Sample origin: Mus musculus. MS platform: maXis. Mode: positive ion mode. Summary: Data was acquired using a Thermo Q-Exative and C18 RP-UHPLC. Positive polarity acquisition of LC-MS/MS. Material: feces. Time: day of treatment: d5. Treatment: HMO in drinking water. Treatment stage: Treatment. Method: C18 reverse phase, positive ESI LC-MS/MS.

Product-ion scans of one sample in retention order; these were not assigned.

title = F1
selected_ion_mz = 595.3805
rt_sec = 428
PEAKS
86.0957 : 72
129.1015 : 69
130.0959 : 42
131.0717 : 59
155.0692 : 43
173.0599 : 39
188.0667 : 37
189.0877 : 36
197.1290 : 43
203.9727 : 39
209.0893 : 55
226.1300 : 41
246.1127 : 38
272.1109 : 40
293.2054 : 40
318.1500 : 46
323.2658 : 50
362.8990 : 38
371.8759 : 39
396.8435 : 43
402.2132 : 44
408.2665 : 36
429.1038 : 39
446.1649 : 67
454.2014 : 37
555.8682 : 73
593.4327 : 46
595.3799 : 999

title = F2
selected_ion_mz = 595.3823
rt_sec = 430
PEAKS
86.0942 : 93
110.1124 : 83
127.0850 : 62
129.1001 : 54
131.0696 : 57
143.1192 : 59
147.0341 : 80
147.1136 : 59
165.0872 : 58
168.0572 : 53
189.0932 : 54
203.0887 : 64
227.0717 : 69
244.0910 : 72
279.2370 : 55
287.2868 : 54
375.2514 : 54
384.3773 : 54
474.1691 : 54
517.3948 : 54
527.3314 : 57
533.2413 : 58
562.3547 : 98
562.8586 : 102
591.3754 : 55
592.3708 : 59
592.8757 : 92
595.3809 : 999

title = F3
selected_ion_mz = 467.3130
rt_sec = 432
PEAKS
84.9616 : 52
149.0902 : 36
175.0821 : 39
193.1109 : 35
245.1126 : 40
252.1371 : 40
280.0515 : 35
311.2100 : 43
317.2436 : 118
318.2509 : 69
318.3004 : 36
321.0821 : 37
321.2081 : 47
325.9951 : 39
329.7676 : 40
339.2180 : 84
353.8895 : 39
359.2161 : 36
360.1812 : 39
368.1821 : 45
380.8465 : 40
385.1685 : 41
386.4457 : 36
393.1885 : 65
441.0164 : 36
464.3080 : 87
464.3836 : 39
467.3122 : 999

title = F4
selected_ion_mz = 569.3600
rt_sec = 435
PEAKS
99.0802 : 68
112.1240 : 63
117.0865 : 54
147.1256 : 70
174.0393 : 55
175.1348 : 59
191.1159 : 56
284.1616 : 62
289.1597 : 56
296.9220 : 66
301.1393 : 79
357.2273 : 92
374.1912 : 58
375.2610 : 66
405.1832 : 58
423.1819 : 64
437.2793 : 60
460.2586 : 60
501.2527 : 56
504.3239 : 60
505.3155 : 58
532.8738 : 55
533.3432 : 135
533.8494 : 57
534.3448 : 100
540.3496 : 111
541.0643 : 59
569.3563 : 999

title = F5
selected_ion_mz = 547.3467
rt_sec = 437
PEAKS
99.0861 : 70
103.0440 : 73
103.0854 : 56
133.0134 : 61
164.9308 : 58
208.1474 : 77
216.8669 : 63
227.1864 : 59
247.2099 : 86
261.0400 : 59
273.1877 : 60
300.1747 : 57
317.1579 : 105
323.1265 : 54
331.2099 : 59
344.2475 : 63
345.2357 : 113
353.2126 : 72
366.1743 : 59
374.2372 : 63
375.2070 : 58
450.7209 : 56
468.9440 : 67
474.4705 : 56
488.3229 : 55
518.6113 : 54
545.3233 : 63
547.3442 : 999

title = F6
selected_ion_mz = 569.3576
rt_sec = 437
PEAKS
117.0888 : 83
155.0790 : 85
166.1092 : 118
177.1139 : 90
186.1359 : 93
222.0411 : 90
238.1106 : 88
247.2084 : 102
284.9965 : 90
299.1526 : 85
301.1438 : 153
308.9204 : 96
313.2037 : 89
316.1530 : 85
319.1007 : 86
345.8726 : 95
379.8808 : 96
383.3565 : 89
419.2254 : 100
422.4582 : 104
428.0128 : 106
525.3378 : 86
529.3185 : 85
533.3619 : 92
540.3569 : 147
541.3846 : 92
562.1530 : 107
569.3588 : 999

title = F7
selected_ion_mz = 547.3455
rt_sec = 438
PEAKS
108.0878 : 119
116.0714 : 87
125.0943 : 75
131.0012 : 69
133.0639 : 79
149.1386 : 87
177.1265 : 77
179.1858 : 79
182.9681 : 69
209.1265 : 67
242.0255 : 70
268.9294 : 68
321.3669 : 72
334.6553 : 71
343.2243 : 98
345.2355 : 70
354.9709 : 76
375.2281 : 68
377.9035 : 73
383.8861 : 73
394.8261 : 71
408.0212 : 68
415.2367 : 76
518.3417 : 127
518.8508 : 104
520.3377 : 99
528.3311 : 69
547.3450 : 999

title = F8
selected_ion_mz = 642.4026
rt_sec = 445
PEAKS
117.1002 : 109
121.0847 : 89
164.9225 : 85
171.1430 : 84
205.1753 : 81
229.1563 : 89
230.1354 : 117
268.0988 : 98
271.0788 : 84
308.2849 : 84
329.2030 : 127
343.2192 : 130
363.2057 : 88
372.3016 : 87
420.3485 : 89
431.7679 : 84
452.9565 : 119
469.3673 : 117
501.4307 : 102
574.7511 : 85
576.8133 : 98
606.4035 : 247
606.8884 : 85
607.4009 : 150
607.8907 : 87
613.3893 : 105
639.3972 : 147
642.4033 : 999

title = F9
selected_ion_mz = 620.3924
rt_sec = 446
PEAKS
191.9530 : 52
212.9149 : 58
247.9304 : 52
269.9374 : 77
287.9470 : 70
289.9430 : 97
290.9296 : 69
291.9391 : 78
311.9470 : 54
331.9546 : 150
351.9603 : 125
353.9575 : 74
373.9635 : 63
393.9713 : 210
395.9687 : 67
413.9772 : 160
415.9737 : 118
416.9621 : 75
455.9896 : 188
457.9868 : 69
475.9919 : 188
476.9909 : 69
477.9897 : 395
478.9822 : 62
540.0057 : 999
541.0102 : 125
558.0168 : 302
620.3889 : 304

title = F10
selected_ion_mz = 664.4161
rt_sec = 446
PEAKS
90.9834 : 68
147.1546 : 71
151.1116 : 71
196.1671 : 69
211.1034 : 63
217.1569 : 75
277.2572 : 71
313.1905 : 62
317.2463 : 71
319.1328 : 80
344.2274 : 80
355.2166 : 93
357.2340 : 63
367.8387 : 70
377.1736 : 69
390.9921 : 72
404.3434 : 78
452.8803 : 71
471.0473 : 63
491.9188 : 72
536.7863 : 71
541.3603 : 66
553.3643 : 71
581.7353 : 73
592.7623 : 69
661.4541 : 77
662.4085 : 197
664.4173 : 999

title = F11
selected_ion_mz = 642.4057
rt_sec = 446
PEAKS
87.0448 : 55
146.1074 : 50
159.1356 : 52
193.0473 : 53
257.1268 : 50
261.2072 : 57
288.8725 : 50
305.1932 : 55
314.1979 : 58
318.2137 : 53
329.2118 : 57
337.2062 : 56
343.2223 : 76
345.2248 : 52
363.3269 : 50
409.9431 : 66
428.7660 : 55
449.2662 : 53
456.9041 : 57
576.0339 : 74
599.3971 : 55
606.3940 : 83
606.7541 : 53
606.8864 : 52
613.3943 : 69
613.8952 : 78
640.4111 : 55
642.4042 : 999

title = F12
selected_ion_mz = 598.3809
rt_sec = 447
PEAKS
85.0331 : 77
98.0618 : 69
98.9794 : 66
108.0857 : 65
111.1159 : 63
163.0947 : 77
189.0904 : 93
225.1386 : 58
234.1152 : 57
297.2452 : 85
301.1412 : 77
311.2635 : 85
321.2398 : 112
331.1399 : 78
357.2444 : 57
371.2859 : 60
392.1251 : 61
425.1390 : 64
428.2599 : 57
438.2569 : 60
485.2092 : 58
540.3387 : 58
562.3729 : 99
562.8710 : 93
569.3716 : 70
595.3865 : 74
596.3784 : 97
598.3759 : 999

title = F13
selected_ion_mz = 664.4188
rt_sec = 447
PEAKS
85.0698 : 107
103.0350 : 87
121.0826 : 83
157.1407 : 88
158.0841 : 90
213.0837 : 98
221.2096 : 78
252.1496 : 83
301.1380 : 96
329.2371 : 78
334.8700 : 96
336.2393 : 84
337.2096 : 87
349.2413 : 96
355.2145 : 100
373.2036 : 84
375.2460 : 79
435.2092 : 102
517.7338 : 107
619.9734 : 88
622.0180 : 100
628.4167 : 86
635.9221 : 82
643.8948 : 92
661.3033 : 106
661.4020 : 88
662.4012 : 90
664.4149 : 999

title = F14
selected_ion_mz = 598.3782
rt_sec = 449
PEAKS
101.0693 : 43
131.0695 : 34
131.0855 : 31
149.1290 : 34
149.8509 : 42
163.0947 : 57
185.1015 : 31
200.1030 : 32
244.0940 : 31
257.1492 : 32
276.8867 : 39
284.1550 : 34
301.1396 : 36
329.1506 : 32
353.0897 : 35
426.2178 : 31
456.2204 : 31
459.2997 : 34
483.2583 : 34
519.2911 : 34
525.8669 : 32
559.2819 : 54
562.8695 : 35
563.3513 : 37
569.3771 : 131
569.8884 : 41
595.3763 : 36
598.3776 : 999

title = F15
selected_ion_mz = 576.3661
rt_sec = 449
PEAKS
84.0807 : 46
87.1005 : 47
91.0555 : 66
104.0546 : 47
117.0889 : 49
129.1035 : 85
186.1279 : 49
189.0713 : 47
189.1533 : 45
242.1877 : 44
261.1591 : 47
271.9370 : 49
301.1395 : 88
302.1497 : 66
305.1877 : 55
319.1934 : 47
319.2538 : 45
327.2390 : 52
341.6817 : 47
343.2114 : 47
353.2204 : 51
402.1559 : 45
525.3154 : 46
540.2972 : 52
541.3375 : 48
561.3383 : 51
574.5275 : 46
576.3647 : 999

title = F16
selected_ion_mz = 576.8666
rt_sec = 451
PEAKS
86.0960 : 79
87.0480 : 73
103.0391 : 81
143.1170 : 61
160.0397 : 58
165.0886 : 69
167.9979 : 81
174.0552 : 57
204.1375 : 56
207.1020 : 104
213.1186 : 56
294.1608 : 74
299.2079 : 57
301.1415 : 135
317.1615 : 59
327.1879 : 73
337.1111 : 72
375.1962 : 90
388.2142 : 91
411.8775 : 65
439.2273 : 70
465.8070 : 58
546.3629 : 59
547.3661 : 139
547.8974 : 70
575.2329 : 59
575.3426 : 57
576.8667 : 999

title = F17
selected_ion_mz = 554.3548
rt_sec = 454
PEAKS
62.0122 : 115
159.1156 : 108
164.0685 : 126
170.1018 : 115
183.1539 : 137
195.1467 : 137
204.0635 : 104
233.1764 : 111
260.1289 : 108
263.1031 : 131
273.1285 : 111
277.1382 : 104
278.0988 : 104
303.0682 : 118
307.1065 : 113
311.2907 : 111
327.2225 : 115
370.8801 : 109
414.8361 : 118
423.1208 : 111
488.2993 : 118
491.3901 : 113
493.9891 : 146
525.3537 : 204
525.4932 : 144
539.3920 : 128
551.3627 : 219
554.3487 : 999

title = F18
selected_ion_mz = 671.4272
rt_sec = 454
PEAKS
84.0807 : 165
108.0837 : 143
117.0932 : 133
133.0875 : 155
137.1329 : 129
155.1064 : 125
163.1125 : 145
169.0663 : 133
247.0836 : 123
248.0502 : 127
248.9213 : 129
270.9317 : 180
271.9536 : 123
274.1051 : 151
308.9626 : 141
309.2458 : 141
310.9541 : 139
364.2751 : 125
403.1971 : 133
440.8077 : 129
469.2587 : 143
612.6547 : 153
635.4113 : 374
635.9117 : 182
667.4078 : 139
668.4027 : 137
669.4264 : 131
671.4219 : 999

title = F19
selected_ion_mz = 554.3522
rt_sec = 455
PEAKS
103.0511 : 108
117.0544 : 88
131.0672 : 92
133.0914 : 91
166.0938 : 77
174.0734 : 85
194.1287 : 77
195.9667 : 90
203.1131 : 90
245.1156 : 81
282.9263 : 77
297.1295 : 85
301.8924 : 92
314.2084 : 81
349.6759 : 100
365.8168 : 86
371.1516 : 94
371.2333 : 90
373.2457 : 87
374.8874 : 90
394.2930 : 81
401.3746 : 78
503.0968 : 79
525.3539 : 282
525.8510 : 118
530.1100 : 83
551.6389 : 83
554.3508 : 999

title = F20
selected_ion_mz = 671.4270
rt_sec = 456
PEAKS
82.9452 : 108
117.0923 : 125
131.0703 : 126
135.0814 : 115
244.2231 : 140
277.0717 : 128
333.6523 : 128
343.2146 : 121
346.9823 : 125
372.8540 : 119
376.6640 : 113
395.2765 : 134
405.1751 : 117
418.6668 : 115
418.8661 : 134
482.3100 : 119
497.8268 : 186
542.3735 : 128
574.3364 : 130
606.4014 : 117
628.2968 : 113
635.9003 : 108
636.4219 : 117
667.4224 : 125
668.4042 : 275
668.8752 : 112
669.4071 : 376
671.4220 : 999

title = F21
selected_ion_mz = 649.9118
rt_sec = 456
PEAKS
95.0846 : 142
147.1087 : 164
219.1534 : 148
248.2034 : 164
260.1030 : 135
261.2714 : 123
261.9756 : 129
276.1229 : 133
328.1677 : 185
329.2549 : 123
350.8553 : 135
355.2331 : 133
359.2007 : 148
383.8510 : 137
399.0799 : 123
464.3576 : 144
515.2576 : 127
519.3088 : 127
557.7733 : 129
584.8895 : 121
613.1266 : 131
613.4036 : 429
613.8110 : 129
613.9031 : 610
614.4077 : 210
617.7921 : 146
648.3918 : 133
649.9135 : 999

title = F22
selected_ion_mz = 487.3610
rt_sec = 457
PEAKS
84.0588 : 70
139.0766 : 64
162.9372 : 72
164.0760 : 68
164.9238 : 72
174.0708 : 84
181.9987 : 88
203.0735 : 81
208.9225 : 71
219.1182 : 60
226.8689 : 64
234.9890 : 68
273.0363 : 71
292.9038 : 66
294.8429 : 66
304.9536 : 64
307.1585 : 64
308.9104 : 64
311.3029 : 65
313.1874 : 95
317.8982 : 60
353.2464 : 85
365.1594 : 103
369.2737 : 77
411.2562 : 73
435.6555 : 82
481.2280 : 62
487.3591 : 999

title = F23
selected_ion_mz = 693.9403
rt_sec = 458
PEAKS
117.0918 : 223
131.0691 : 122
150.9699 : 106
175.1319 : 201
195.0911 : 124
214.1034 : 137
278.1782 : 111
288.9299 : 140
301.1503 : 120
319.1612 : 120
344.8491 : 106
367.2746 : 113
373.1997 : 106
381.2033 : 131
390.8977 : 149
391.2516 : 187
402.8377 : 108
413.1896 : 113
433.1363 : 110
512.1264 : 122
540.7638 : 137
631.3203 : 115
657.4236 : 108
664.9327 : 111
665.3275 : 140
665.9686 : 122
686.1422 : 115
693.9365 : 999

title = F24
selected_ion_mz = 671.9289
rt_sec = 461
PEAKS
83.9805 : 43
103.0351 : 44
107.0507 : 43
117.0907 : 82
137.0608 : 47
147.0799 : 49
197.1083 : 42
219.1389 : 51
233.1757 : 65
237.0873 : 49
273.1975 : 57
297.1449 : 43
304.8913 : 49
316.1357 : 47
331.2060 : 46
335.2610 : 49
348.2836 : 88
353.9344 : 45
369.7554 : 53
484.3471 : 45
517.3405 : 45
530.2587 : 44
616.1533 : 44
620.4142 : 48
635.8807 : 46
638.3682 : 61
642.4168 : 116
671.9265 : 999

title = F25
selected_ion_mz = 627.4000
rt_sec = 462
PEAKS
99.0823 : 43
108.0878 : 41
119.0720 : 42
129.1038 : 35
164.9227 : 37
203.1227 : 38
232.1787 : 37
240.2722 : 35
256.2097 : 36
290.9270 : 37
299.2114 : 59
325.2132 : 39
331.2207 : 42
332.0241 : 38
335.2683 : 36
383.8163 : 39
403.8960 : 42
480.9972 : 36
489.1716 : 39
542.0084 : 36
578.8145 : 41
591.3889 : 56
598.4099 : 55
598.9027 : 84
619.3600 : 37
623.6618 : 38
624.0327 : 109
627.4002 : 999

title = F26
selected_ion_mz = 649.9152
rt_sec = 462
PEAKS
89.0558 : 47
97.0702 : 58
152.9058 : 62
159.1382 : 54
171.1093 : 49
175.1321 : 51
224.9001 : 52
240.9136 : 50
312.8851 : 54
313.9727 : 63
331.2224 : 54
335.2548 : 177
336.2554 : 52
347.1753 : 59
348.9399 : 58
359.8569 : 54
392.9011 : 48
461.4538 : 56
505.1862 : 48
517.4671 : 48
592.0461 : 53
613.3979 : 65
613.9116 : 58
614.9035 : 65
620.4105 : 95
620.9101 : 53
646.9404 : 54
649.9136 : 999

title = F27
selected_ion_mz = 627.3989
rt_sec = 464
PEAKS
83.9859 : 29
90.9777 : 29
117.0903 : 53
121.1066 : 35
124.0382 : 33
157.1008 : 33
164.8103 : 28
164.9200 : 28
169.0895 : 34
216.9228 : 27
233.1746 : 29
244.9321 : 28
286.0750 : 27
303.1378 : 41
396.0557 : 28
401.2133 : 33
457.7373 : 29
487.2196 : 27
543.7590 : 31
560.0225 : 43
563.0114 : 33
598.4026 : 57
599.4069 : 31
599.8973 : 41
624.0312 : 159
624.3740 : 30
625.0391 : 31
627.3989 : 999

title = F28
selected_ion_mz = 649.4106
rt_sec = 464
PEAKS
87.0464 : 102
103.0390 : 62
108.0857 : 88
148.0917 : 76
155.1039 : 59
161.0977 : 64
172.1171 : 78
245.1344 : 59
255.0685 : 66
330.8948 : 72
331.2275 : 92
334.2409 : 62
335.1247 : 108
335.2606 : 144
336.2639 : 61
356.8987 : 62
374.8106 : 59
394.2458 : 64
406.1700 : 65
434.2832 : 70
490.7952 : 76
573.7032 : 72
575.3566 : 64
620.4168 : 110
620.9154 : 94
643.4257 : 85
647.4622 : 60
649.4092 : 999

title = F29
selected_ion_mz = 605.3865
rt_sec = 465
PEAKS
79.0664 : 43
80.9477 : 37
117.0931 : 39
165.0943 : 62
174.0497 : 37
189.0930 : 44
191.1241 : 38
200.1126 : 38
209.1179 : 41
218.9415 : 44
292.8662 : 37
297.2496 : 40
316.8532 : 38
319.2215 : 42
351.2871 : 37
358.1126 : 36
375.2009 : 42
424.8436 : 37
459.1587 : 36
480.3037 : 37
503.3331 : 36
549.3248 : 37
569.3690 : 57
576.3773 : 80
576.8857 : 37
577.9389 : 41
582.4976 : 36
605.3851 : 999

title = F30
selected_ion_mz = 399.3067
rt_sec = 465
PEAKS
88.9563 : 125
115.9589 : 94
133.9689 : 83
151.0480 : 90
172.1300 : 164
187.0592 : 80
189.1422 : 105
195.1132 : 101
203.9157 : 85
219.0651 : 81
227.0275 : 98
235.0437 : 97
253.0815 : 110
253.1479 : 76
269.0695 : 77
269.9507 : 95
271.1248 : 90
283.0932 : 83
285.0569 : 83
287.2292 : 94
326.9754 : 93
330.2476 : 81
330.9271 : 105
337.1957 : 172
377.2583 : 103
380.2101 : 84
380.3071 : 81
399.3090 : 999

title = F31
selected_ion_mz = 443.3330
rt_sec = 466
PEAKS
98.9951 : 109
119.0523 : 100
121.0672 : 86
123.0769 : 94
149.1313 : 112
151.0740 : 100
153.0286 : 101
157.0982 : 104
159.0051 : 103
159.1104 : 95
172.0387 : 100
174.9584 : 100
175.0767 : 97
194.9105 : 87
205.1228 : 115
225.2070 : 118
253.1132 : 91
253.1827 : 98
286.8284 : 97
328.1376 : 94
338.3783 : 107
338.8870 : 97
341.2296 : 98
343.1086 : 94
357.2380 : 95
376.7681 : 112
423.3252 : 87
443.3342 : 999

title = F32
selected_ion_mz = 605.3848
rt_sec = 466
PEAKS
81.0723 : 62
89.0594 : 72
129.1082 : 84
144.0863 : 73
161.0926 : 59
165.0900 : 94
223.1302 : 67
226.9514 : 61
240.0995 : 59
259.1197 : 96
301.1425 : 64
303.1856 : 59
335.2545 : 83
356.9587 : 63
372.8656 : 62
375.1950 : 62
441.6801 : 76
467.2498 : 64
470.2191 : 62
471.3511 : 77
475.2763 : 60
541.8506 : 62
545.3546 : 65
569.8811 : 71
576.3849 : 84
597.4808 : 78
603.4343 : 120
605.3866 : 999

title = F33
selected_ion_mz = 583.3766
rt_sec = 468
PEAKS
108.0857 : 68
146.0642 : 74
205.1583 : 68
215.0886 : 72
260.2154 : 65
273.1613 : 65
275.0768 : 72
290.2155 : 77
291.2154 : 77
301.1365 : 99
309.1897 : 67
328.1558 : 73
329.1613 : 70
331.2184 : 94
356.0430 : 77
361.8848 : 75
402.8339 : 78
430.8268 : 87
432.8014 : 68
443.8304 : 66
447.2587 : 99
461.8039 : 73
554.3826 : 76
554.8795 : 112
558.0169 : 77
558.0577 : 76
559.0233 : 73
583.3715 : 999

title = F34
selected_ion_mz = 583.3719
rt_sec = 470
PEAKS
109.1008 : 101
117.0867 : 98
118.0956 : 79
128.9524 : 82
133.0845 : 85
145.1119 : 116
166.0514 : 89
176.0749 : 79
210.1196 : 88
215.0878 : 103
239.9456 : 79
242.9202 : 79
258.1606 : 86
292.0879 : 89
301.1419 : 167
312.9026 : 103
335.2503 : 99
343.2451 : 102
357.2218 : 79
387.2002 : 91
547.2227 : 82
547.8716 : 98
554.3686 : 96
554.8615 : 89
556.0049 : 88
580.3571 : 96
581.3591 : 86
583.3715 : 999

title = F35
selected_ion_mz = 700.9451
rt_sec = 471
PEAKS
87.0560 : 77
108.0919 : 97
115.0776 : 77
117.0934 : 80
131.0649 : 87
141.0151 : 87
164.9211 : 85
175.1308 : 89
196.1087 : 101
307.2074 : 73
308.9101 : 92
327.2263 : 132
373.2314 : 222
381.2499 : 71
388.8018 : 73
391.1910 : 71
437.9822 : 72
500.8078 : 77
574.1508 : 89
582.3156 : 71
631.1456 : 72
644.0076 : 115
664.9235 : 89
671.4470 : 87
671.9501 : 81
672.4432 : 72
699.4431 : 85
700.9434 : 999

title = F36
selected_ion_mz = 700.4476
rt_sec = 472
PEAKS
115.0735 : 66
117.0882 : 87
119.0871 : 43
203.1415 : 44
226.9525 : 52
233.1792 : 70
275.1031 : 44
301.2089 : 44
327.2233 : 44
331.1696 : 47
333.1514 : 60
362.2477 : 46
371.0789 : 44
373.2331 : 112
374.2308 : 74
401.2233 : 44
405.1952 : 44
507.2717 : 57
523.3350 : 45
545.3754 : 57
566.2990 : 44
580.8101 : 44
612.9199 : 46
671.4467 : 57
671.9407 : 75
672.9553 : 60
693.3313 : 48
700.4447 : 999

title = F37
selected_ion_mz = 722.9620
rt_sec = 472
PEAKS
99.0802 : 61
133.0891 : 54
137.0816 : 51
159.1355 : 49
175.0954 : 46
175.1360 : 51
194.1066 : 58
255.0557 : 49
307.1689 : 50
308.1243 : 46
312.8708 : 47
327.2265 : 86
327.2678 : 50
359.8642 : 55
373.2375 : 88
413.2582 : 48
424.6880 : 49
452.1190 : 47
489.8002 : 46
551.3112 : 62
582.3346 : 46
598.7109 : 48
606.8029 : 49
654.9893 : 62
671.4845 : 49
686.4650 : 54
689.4318 : 50
722.9578 : 999

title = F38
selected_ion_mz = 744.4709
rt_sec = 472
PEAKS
117.0953 : 91
127.0810 : 93
129.1094 : 98
147.1087 : 131
269.1479 : 101
276.1592 : 94
297.1789 : 106
309.1371 : 110
315.1436 : 88
318.9375 : 123
327.2317 : 88
347.1601 : 94
351.2465 : 189
373.7221 : 109
399.1633 : 107
421.1517 : 125
531.2550 : 107
540.1213 : 104
595.3512 : 162
612.9150 : 107
624.3367 : 93
633.5148 : 131
651.9301 : 112
665.4658 : 91
712.3832 : 90
715.9531 : 240
716.4800 : 122
744.4737 : 999

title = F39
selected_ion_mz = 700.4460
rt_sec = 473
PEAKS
87.0504 : 32
108.0857 : 36
117.0957 : 64
118.0891 : 29
131.0682 : 28
166.1118 : 32
175.0820 : 34
175.1294 : 30
187.0973 : 29
198.0510 : 29
240.9196 : 32
275.1196 : 37
279.2302 : 47
322.9190 : 28
327.2262 : 71
331.1443 : 31
373.2314 : 135
373.3011 : 29
374.2347 : 71
392.2037 : 29
398.8576 : 30
447.2929 : 31
483.3319 : 31
671.4429 : 60
671.5436 : 30
682.6161 : 29
698.4416 : 32
700.4467 : 999

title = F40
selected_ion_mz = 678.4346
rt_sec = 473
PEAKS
87.0448 : 27
99.0862 : 23
108.0859 : 34
115.0733 : 24
117.0924 : 41
163.1479 : 32
173.0415 : 27
175.1110 : 32
175.1328 : 38
249.0403 : 25
303.0853 : 27
305.2437 : 56
309.2176 : 26
334.8008 : 26
341.1378 : 29
349.2672 : 28
351.2507 : 36
352.2428 : 36
405.2024 : 37
441.7303 : 23
498.8121 : 26
520.3561 : 39
590.8861 : 26
649.4254 : 35
649.9350 : 74
650.4320 : 32
675.3329 : 26
678.4335 : 999

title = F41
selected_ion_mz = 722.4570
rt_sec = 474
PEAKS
103.0390 : 58
131.0695 : 106
175.1294 : 55
186.1224 : 60
226.9408 : 52
228.0982 : 68
234.9767 : 61
279.1139 : 55
319.1385 : 65
331.2274 : 62
355.2593 : 51
359.2347 : 52
365.2012 : 51
371.2042 : 63
373.2342 : 67
489.2284 : 51
551.2991 : 50
563.8987 : 59
609.3177 : 59
664.2253 : 63
672.4018 : 52
689.9226 : 88
693.4595 : 89
693.9540 : 77
694.4362 : 50
718.3543 : 55
720.9329 : 69
722.4597 : 999

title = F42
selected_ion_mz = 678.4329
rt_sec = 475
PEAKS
84.8645 : 34
96.9214 : 31
99.0802 : 56
103.0471 : 29
108.0871 : 33
131.0786 : 34
135.0041 : 36
163.0972 : 34
175.1337 : 57
217.1891 : 32
289.1465 : 33
325.2166 : 29
340.3123 : 29
347.1581 : 41
349.3082 : 33
351.2517 : 118
352.2530 : 42
362.9330 : 31
373.2286 : 30
389.2585 : 44
435.2523 : 30
499.7734 : 32
611.1152 : 34
636.9569 : 36
649.4321 : 78
649.9330 : 35
676.2375 : 33
678.4337 : 999

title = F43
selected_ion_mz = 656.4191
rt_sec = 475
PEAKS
87.0451 : 27
108.0836 : 23
117.0920 : 57
120.0837 : 23
131.0763 : 18
160.0472 : 21
186.1215 : 22
197.1178 : 20
226.1240 : 19
233.1786 : 38
245.1054 : 21
258.8351 : 20
272.1240 : 19
321.1211 : 18
373.2360 : 19
419.2325 : 22
447.2838 : 20
473.2460 : 18
490.5397 : 20
573.2604 : 21
593.7259 : 20
596.3733 : 21
627.4249 : 50
627.5038 : 22
627.9115 : 25
628.5911 : 21
654.5520 : 19
656.4192 : 999

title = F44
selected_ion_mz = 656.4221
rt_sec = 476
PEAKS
86.0960 : 27
87.0504 : 31
101.1129 : 24
108.0899 : 27
117.0951 : 24
163.1530 : 29
186.1252 : 26
220.9288 : 27
303.1349 : 29
327.2336 : 37
351.2504 : 50
355.1246 : 26
361.1881 : 34
373.2281 : 25
374.2451 : 26
464.8592 : 25
477.2678 : 25
507.7540 : 24
516.8475 : 24
535.2905 : 25
596.0339 : 24
596.3763 : 28
621.4047 : 24
627.3208 : 29
627.4141 : 95
627.9161 : 47
628.9352 : 27
656.4200 : 999

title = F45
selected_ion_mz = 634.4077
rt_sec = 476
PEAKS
117.0908 : 39
119.0958 : 39
129.0901 : 32
157.1083 : 34
175.1340 : 48
267.2402 : 33
301.1400 : 39
302.1433 : 31
308.9136 : 27
317.1862 : 36
327.2318 : 27
333.6996 : 31
359.2612 : 27
375.1988 : 40
395.1147 : 30
415.2491 : 40
433.2451 : 33
448.2850 : 30
491.2735 : 30
526.8519 : 36
534.1688 : 32
549.3156 : 46
554.8806 : 46
583.3955 : 47
605.3920 : 28
605.9108 : 30
631.0357 : 29
634.4068 : 999

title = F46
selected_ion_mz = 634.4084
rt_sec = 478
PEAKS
109.1050 : 32
137.0584 : 33
141.9633 : 38
161.0826 : 32
173.0625 : 43
226.9588 : 48
233.1756 : 34
291.2323 : 41
295.8713 : 31
301.8822 : 32
304.8903 : 31
351.2567 : 32
362.8686 : 39
375.1985 : 36
376.1948 : 53
414.8602 : 31
458.8396 : 47
491.2831 : 47
522.3215 : 32
544.8443 : 44
604.9731 : 30
605.4050 : 54
605.9075 : 54
606.3886 : 33
628.6659 : 32
631.4053 : 36
631.4453 : 34
634.4070 : 999

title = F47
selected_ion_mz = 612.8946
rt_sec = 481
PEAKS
89.0613 : 103
99.0802 : 131
117.0566 : 105
135.0041 : 109
164.9185 : 116
167.1331 : 102
211.0456 : 103
255.1701 : 107
269.0696 : 111
279.2302 : 113
281.0969 : 107
341.1012 : 103
389.2242 : 111
390.8977 : 120
401.2234 : 122
413.1249 : 103
427.2525 : 103
471.2976 : 109
483.3017 : 107
544.4637 : 131
553.3129 : 103
574.8798 : 114
583.3996 : 146
584.3967 : 233
595.3497 : 127
597.4470 : 103
610.3291 : 111
612.8913 : 999

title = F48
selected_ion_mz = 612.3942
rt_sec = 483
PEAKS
123.1167 : 52
130.1222 : 62
139.1094 : 56
172.9788 : 63
175.1321 : 53
231.1378 : 50
253.2620 : 65
270.2187 : 52
299.0565 : 56
301.1399 : 68
303.8992 : 52
307.3049 : 53
309.2106 : 53
353.1866 : 53
361.2421 : 64
396.1111 : 53
399.9542 : 58
430.8185 : 63
467.3613 : 51
487.1817 : 60
515.1992 : 57
516.3324 : 60
571.8287 : 63
583.3943 : 67
583.8830 : 86
584.3998 : 87
610.4127 : 52
612.3920 : 999

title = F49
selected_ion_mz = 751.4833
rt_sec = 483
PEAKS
86.0976 : 199
104.0545 : 74
129.1025 : 220
187.1437 : 77
189.0832 : 67
199.1831 : 119
201.1235 : 186
202.1284 : 77
203.0841 : 85
226.1169 : 100
229.1187 : 108
231.0807 : 203
231.1304 : 66
244.0943 : 122
255.1506 : 78
275.2094 : 101
286.1385 : 229
298.1051 : 143
315.1292 : 70
341.1326 : 78
342.1995 : 67
359.1399 : 81
385.2003 : 73
456.1520 : 189
474.1633 : 97
495.2888 : 75
722.4805 : 70
751.4809 : 999

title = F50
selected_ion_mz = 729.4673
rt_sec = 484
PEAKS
86.0978 : 40
87.0411 : 38
93.0716 : 52
99.0814 : 42
103.0411 : 44
108.0875 : 36
117.0949 : 47
132.0705 : 38
145.0999 : 41
175.1313 : 91
185.1324 : 42
186.1251 : 76
236.8638 : 42
243.1092 : 39
331.2120 : 38
343.2200 : 36
348.9107 : 36
429.2848 : 39
431.1527 : 42
450.2443 : 40
478.1715 : 36
539.8027 : 38
693.0122 : 38
700.4669 : 64
701.4563 : 55
701.5412 : 40
708.2560 : 45
729.4673 : 999

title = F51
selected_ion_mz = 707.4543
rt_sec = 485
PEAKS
103.0390 : 41
117.0928 : 56
137.1087 : 42
147.0894 : 46
157.1083 : 46
158.9651 : 31
186.1192 : 36
215.1432 : 40
237.0352 : 41
242.9078 : 42
244.1580 : 43
290.1816 : 36
298.8743 : 40
329.1901 : 31
362.9178 : 36
371.1824 : 31
375.1994 : 32
394.3484 : 38
589.7605 : 32
605.7311 : 47
667.4058 : 31
670.4548 : 36
672.4380 : 36
674.9095 : 45
675.8292 : 32
678.4507 : 57
678.8351 : 40
707.4515 : 999
